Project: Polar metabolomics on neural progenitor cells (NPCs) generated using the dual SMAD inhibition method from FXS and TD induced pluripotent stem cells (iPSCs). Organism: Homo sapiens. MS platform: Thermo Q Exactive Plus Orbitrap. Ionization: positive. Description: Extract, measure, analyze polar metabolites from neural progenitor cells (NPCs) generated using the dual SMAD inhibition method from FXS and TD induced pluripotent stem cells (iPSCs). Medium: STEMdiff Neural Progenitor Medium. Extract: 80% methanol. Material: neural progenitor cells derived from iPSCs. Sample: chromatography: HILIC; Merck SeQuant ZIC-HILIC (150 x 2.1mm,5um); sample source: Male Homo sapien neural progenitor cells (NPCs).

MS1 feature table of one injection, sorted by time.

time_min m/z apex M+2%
12.31 223.955 1.3e5 -
12.31 120.972 8.3e4 -
12.31 222.920 8.0e4 -
12.34 487.213 8.8e4 -
12.34 325.160 5.0e4 -
12.34 213.185 3.9e4 -
12.36 233.149 1.0e5 -
12.36 186.124 7.4e4 -
12.36 284.961 5.2e4 -
12.36 87.100 4.7e4 -
12.36 115.050 4.1e4 -
12.39 100.025 5.5e4 -
12.39 150.066 4.3e4 -
12.39 185.154 4.2e4 -
12.39 197.009 3.9e4 -
12.39 255.232 3.5e4 -
12.41 234.134 5.7e4 -
12.41 198.001 5.0e4 -
12.41 212.105 4.1e4 -
12.41 286.958 3.9e4 -
12.41 142.061 3.7e4 -
12.43 129.139 6.1e4 -
12.43 186.149 5.2e4 -
12.46 289.041 5.9e4 -
12.46 203.223 5.7e4 -
12.46 150.027 4.9e4 -
12.46 186.008 4.3e4 -
12.46 238.167 3.7e4 -
12.48 169.095 2.9e5 -
12.48 223.173 5.3e4 -
12.48 273.189 4.4e4 -
12.48 107.086 4.2e4 -
12.51 267.059 8.5e4 -
12.51 367.044 6.5e4 -
12.51 150.103 5.2e4 -
12.51 120.089 3.6e4 -
12.51 389.345 3.2e4 -
12.53 464.004 8.2e4 -
12.53 181.122 6.0e4 -
12.53 112.112 5.3e4 -
12.53 188.128 5.2e4 -
12.53 113.060 4.8e4 -
12.53 236.164 4.2e4 -
12.53 95.050 3.3e4 -
12.55 90.092 6.2e5 -
12.55 147.106 1.3e5 -
12.55 382.014 1.0e5 -
12.55 214.253 6.7e4 -
12.55 82.066 5.3e4 -
12.55 114.128 5.3e4 -
12.55 213.094 5.0e4 -
12.55 139.075 4.3e4 -
12.58 240.050 1.6e5 -
12.58 147.119 1.3e5 -
12.58 490.151 1.3e5 -
12.58 442.023 1.1e5 -
12.58 703.082 7.0e4 -
12.58 212.106 6.6e4 -
12.58 200.128 5.7e4 -
12.58 121.076 5.5e4 -
12.58 172.146 5.4e4 -
12.58 187.108 5.3e4 -
12.58 228.196 5.2e4 -
12.58 130.090 5.1e4 -
12.58 120.056 4.4e4 -
12.58 388.181 3.9e4 -
12.60 286.055 5.8e5 -
12.60 129.102 5.7e5 -
12.60 194.045 4.6e5 -
12.60 687.111 4.1e5 -
12.60 258.061 3.8e5 -
12.60 212.055 3.6e5 -
12.60 385.072 3.2e5 -
12.60 190.107 1.9e5 -
12.60 555.146 1.7e5 -
12.60 681.098 1.2e5 -
12.60 401.050 1.0e5 -
12.60 257.153 8.2e4 -
12.60 168.138 6.8e4 -
12.60 285.200 6.8e4 -
12.60 162.076 6.6e4 -
12.60 122.097 6.2e4 -
12.60 80.519 6.2e4 -
12.60 216.123 6.2e4 -
12.60 142.142 6.1e4 -
12.60 492.182 5.6e4 -
12.60 222.040 5.5e4 -
12.60 409.145 5.5e4 -
12.60 383.129 5.1e4 -
12.60 122.060 5.0e4 -
12.60 588.129 4.9e4 -
12.60 99.067 4.9e4 -
12.60 125.096 4.1e4 -
12.62 96.081 5.7e5 -
12.62 173.128 2.6e5 -
12.62 425.140 1.1e5 -
12.62 395.166 9.1e4 -
12.62 421.181 8.9e4 -
12.62 410.177 7.6e4 -
12.62 709.091 7.5e4 -
